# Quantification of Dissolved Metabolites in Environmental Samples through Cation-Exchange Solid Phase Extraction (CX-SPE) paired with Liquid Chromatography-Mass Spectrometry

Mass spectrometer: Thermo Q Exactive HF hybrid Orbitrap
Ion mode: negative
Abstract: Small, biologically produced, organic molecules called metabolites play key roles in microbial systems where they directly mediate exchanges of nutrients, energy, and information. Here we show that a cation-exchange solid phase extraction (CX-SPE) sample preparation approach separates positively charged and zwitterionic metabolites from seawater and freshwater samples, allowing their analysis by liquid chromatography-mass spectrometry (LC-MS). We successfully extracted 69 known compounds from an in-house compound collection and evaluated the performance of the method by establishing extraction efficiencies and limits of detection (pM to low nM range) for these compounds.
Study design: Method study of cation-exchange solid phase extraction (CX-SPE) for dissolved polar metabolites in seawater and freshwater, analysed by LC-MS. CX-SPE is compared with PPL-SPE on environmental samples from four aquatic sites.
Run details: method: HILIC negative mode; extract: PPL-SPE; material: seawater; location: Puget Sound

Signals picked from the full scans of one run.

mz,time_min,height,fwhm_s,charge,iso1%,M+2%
146.071,8.32,5.5e5,5,-,-,-
198.078,8.32,5.2e5,5,-,-,-
202.073,8.32,5.1e5,5,-,-,-
108.019,8.32,4.9e5,5,-,-,-
160.062,8.32,4.8e5,5,-,-,-
225.089,8.32,4.5e5,5,-,-,-
184.062,8.32,4.4e5,5,-,-,-
149.046,8.32,4.0e5,6,-,-,-
134.071,8.32,4.0e5,6,-,-,-
108.056,8.32,4.0e5,6,-,-,-
119.024,8.32,3.9e5,5,-,-,-
216.089,8.32,3.7e5,5,-,-,-
187.062,8.32,3.7e5,5,-,-,-
160.051,8.32,3.7e5,4,-,-,-
185.083,8.32,3.7e5,5,-,-,-
190.073,8.32,3.6e5,6,-,-,-
330.862,8.40,5.9e5,13,1,17,104
96.976,8.44,8.9e5,75,-,-,-
61.987,8.55,2.1e6,11,-,-,-
172.957,8.63,2.3e6,20,-,-,-
154.947,8.63,1.1e6,21,-,-,-
109.040,8.68,1.2e6,37,-,-,-
61.987,8.70,2.2e6,15,-,-,-
76.969,8.73,3.9e6,60,-,-,-
80.964,8.73,6.3e5,130,-,-,-
165.019,8.82,4.2e5,56,-,-,-
197.808,8.93,5.7e5,6,-,-,-
169.833,8.95,4.5e5,43,-,-,-
195.811,8.95,4.3e5,6,-,-,-
167.836,9.01,3.6e5,41,-,-,-
134.894,9.04,3.7e5,65,-,-,-
132.867,9.16,5.3e5,49,-,-,-
171.066,9.18,8.0e5,9,1,9,-
209.934,9.18,4.8e5,59,-,-,-
187.097,9.23,1.2e6,8,1,9,-
61.987,9.24,2.3e6,24,-,-,-
208.934,9.26,4.7e6,67,-,-,-
170.996,9.26,4.3e5,54,-,-,-
197.808,9.29,3.7e5,5,-,-,-
210.931,9.33,2.0e6,59,-,-,-
128.998,9.36,4.8e5,52,-,-,-
135.944,9.46,5.1e5,62,-,-,-
312.909,9.47,7.3e5,46,1,24,-
109.040,9.57,5.9e5,15,-,-,-
196.065,9.71,1.9e6,58,1,6,5
330.919,9.71,1.1e6,36,1,28,-
258.921,9.71,5.6e5,40,-,-,-
246.057,9.72,5.5e6,56,1,7,36
92.927,9.75,4.1e6,45,-,-,-
94.924,9.75,2.9e6,46,-,-,-
332.916,9.75,4.3e5,41,-,-,-
96.921,9.77,5.1e5,17,-,-,-
61.987,9.82,3.5e6,38,-,-,-
96.969,9.82,2.7e6,47,-,-,-
98.966,9.82,1.2e6,47,-,-,-
70.945,9.82,8.9e5,43,-,-,-
72.942,9.82,7.4e5,43,-,-,-
88.003,9.82,3.6e5,9,-,-,-
132.867,9.89,5.0e5,22,-,-,-
203.092,9.89,3.9e5,5,-,-,-
288.909,9.92,4.7e5,14,-,-,-
286.912,9.94,9.1e5,61,-,-,-
61.987,9.96,2.3e6,9,-,-,-
109.040,9.96,1.0e6,8,-,-,-
166.054,10.04,1.2e7,70,1,5,5
82.040,10.04,5.9e5,24,-,-,-
65.013,10.05,7.3e5,13,-,-,-
173.081,10.08,5.1e5,14,1,9,-
61.987,10.12,2.2e6,14,-,-,-
128.032,10.13,1.5e6,11,1,2,4
131.035,10.24,5.0e5,26,1,7,-
80.964,10.28,6.2e5,69,-,-,-
135.944,10.29,6.9e5,81,-,-,-
61.987,10.36,2.4e6,74,-,-,-
91.029,10.36,9.0e5,35,1,6,-
92.024,10.42,5.6e5,32,-,-,-
96.976,10.45,8.8e5,39,-,-,-
82.040,10.53,5.4e5,85,-,-,-
66.009,10.53,3.9e5,7,-,-,-
246.057,10.55,3.8e5,6,1,10,36
162.838,10.56,3.7e5,4,-,-,-
197.808,10.56,3.7e5,4,-,-,-
61.001,10.61,4.0e5,64,-,-,-
129.018,10.62,1.3e6,9,1,6,-
85.028,10.64,3.7e5,24,-,-,-
76.969,10.74,4.0e6,97,-,-,-
132.056,10.83,1.1e6,55,-,-,-
105.045,10.83,4.7e5,12,-,-,-
96.976,10.89,9.4e5,58,-,-,-
135.944,10.93,6.9e5,77,-,-,-
159.066,10.93,4.9e5,17,1,9,-
187.061,10.99,3.9e5,17,1,10,-
66.009,10.99,3.8e5,5,-,-,-
115.003,11.01,4.5e5,22,-,-,-
80.964,11.17,4.3e5,19,-,-,-
172.957,11.22,4.7e6,74,-,-,-
232.925,11.22,8.8e5,72,-,-,-
173.957,11.22,4.9e5,52,1,15,6
95.979,11.23,1.4e6,97,-,-,-
94.979,11.26,2.7e7,97,-,-,-
154.947,11.28,2.2e6,72,-,-,-
120.056,11.30,5.2e5,16,-,-,-
105.045,11.30,4.4e5,36,-,-,-
165.019,11.51,2.7e6,14,1,9,-
351.041,11.51,1.1e6,18,1,11,-
121.028,11.51,9.9e5,16,1,7,-
96.976,11.71,4.6e5,11,-,-,-
161.045,11.79,7.1e5,11,1,7,-
173.045,11.79,4.0e5,12,1,10,-
80.964,11.88,5.6e5,34,-,-,-
213.078,11.92,6.8e6,699,-,-,-
91.029,11.98,9.2e5,47,1,6,-
122.035,11.98,3.7e5,32,-,-,-
120.056,12.01,5.0e5,98,1,7,-
61.987,12.06,1.9e6,32,-,-,-
100.984,12.13,4.9e5,139,-,-,-
135.944,12.16,5.2e5,37,-,-,-
232.925,12.21,5.0e5,78,-,-,-
96.976,12.24,6.7e5,32,-,-,-
131.034,12.27,7.6e5,13,1,7,-
96.976,12.35,6.3e5,39,-,-,-
61.987,12.39,2.0e6,24,-,-,-
353.150,12.65,4.2e6,12,1,1,2
352.146,12.65,5.2e5,11,-,-,-
389.126,12.65,5.1e5,12,-,-,-
147.029,12.68,5.5e5,32,-,-,-
121.043,12.71,8.2e6,9,1,4,1
77.053,12.71,5.9e5,9,-,-,-
117.018,12.73,1.6e6,10,1,5,-
171.015,12.73,7.8e5,10,1,4,5
61.001,12.74,3.8e5,115,-,-,-
61.987,12.94,1.8e6,93,-,-,-
96.976,12.95,5.2e5,25,-,-,-
162.959,13.04,3.6e5,180,-,-,-
100.984,13.17,4.8e5,96,-,-,-
103.003,13.23,3.6e5,13,-,-,-
228.932,13.25,3.7e5,177,-,-,-
133.013,13.46,1.6e6,32,-,-,-
118.040,13.47,4.6e5,30,-,-,-
96.976,13.47,4.2e5,5,-,-,-
96.959,13.51,5.3e5,70,-,-,-
96.976,13.54,4.7e5,19,-,-,-
95.979,13.75,6.1e5,107,-,-,-
96.976,13.93,4.0e5,27,-,-,-
100.984,13.94,4.6e5,55,-,-,-
80.964,14.07,6.9e5,116,-,-,-
61.987,14.09,1.6e6,7,-,-,-
120.056,14.14,5.7e5,49,1,8,-
121.051,14.14,5.1e5,47,-,-,-
136.051,14.14,4.9e5,25,-,-,-
122.035,14.14,4.0e5,11,-,-,-
94.992,14.61,2.3e6,49,-,-,-
88.987,14.67,2.5e6,10,-,-,-
252.915,14.69,4.3e5,4,-,-,-
61.995,14.75,6.7e6,37,-,-,-
135.944,14.75,5.8e5,69,-,-,-
308.048,14.75,3.6e5,12,-,-,-
96.959,14.77,4.0e8,10,1,0,4
194.927,14.77,7.0e7,10,-,-,-
196.923,14.77,6.2e6,10,-,-,-
216.909,14.77,5.5e6,10,-,-,-
97.958,14.77,3.1e6,10,-,-,-
314.877,14.77,6.0e5,8,-,-,-
176.916,14.77,5.9e5,10,-,-,-
218.905,14.77,5.5e5,10,-,-,-
79.956,14.78,1.9e6,11,-,-,-
196.931,14.78,1.3e6,10,-,-,-
195.926,14.78,1.1e6,10,-,-,-
218.885,14.78,9.6e5,10,-,-,-
97.963,14.78,6.0e5,10,-,-,-
254.894,14.78,4.4e5,11,-,-,-
409.001,14.78,3.6e5,11,-,-,-
61.001,14.80,6.8e5,17,-,-,-
61.996,14.80,6.7e5,17,-,-,-
118.941,14.81,5.0e6,16,-,-,-
156.938,14.81,1.2e6,14,-,-,-
226.054,14.81,6.1e5,697,1,21,-
61.001,14.81,5.7e5,20,-,-,-
96.977,14.81,3.7e5,8,-,-,-
62.996,14.83,5.1e6,697,-,-,-
61.017,14.85,3.7e5,12,-,-,-
212.075,14.93,6.3e7,699,-,-,-
214.071,14.93,2.7e6,699,-,-,-
174.937,14.93,1.6e6,17,-,-,-
80.964,14.93,6.3e5,83,-,-,-
252.915,14.95,6.8e5,6,-,-,-
88.987,14.96,6.5e5,9,-,-,-
61.987,15.03,1.3e6,13,-,-,-
120.971,15.08,4.0e5,9,-,-,-
96.976,15.11,3.8e5,11,-,-,-
91.029,15.14,1.0e6,77,-,-,-
105.045,15.14,5.6e5,51,-,-,-
120.056,15.14,5.6e5,32,-,-,-
122.035,15.14,4.5e5,43,1,7,8
90.009,15.21,3.6e5,25,-,-,-
172.957,15.35,6.3e5,71,-,-,-
96.976,15.37,4.0e5,6,-,-,-
61.987,15.42,1.2e6,12,-,-,-
95.979,15.52,5.3e5,37,-,-,-
61.987,15.65,1.2e6,7,-,-,-
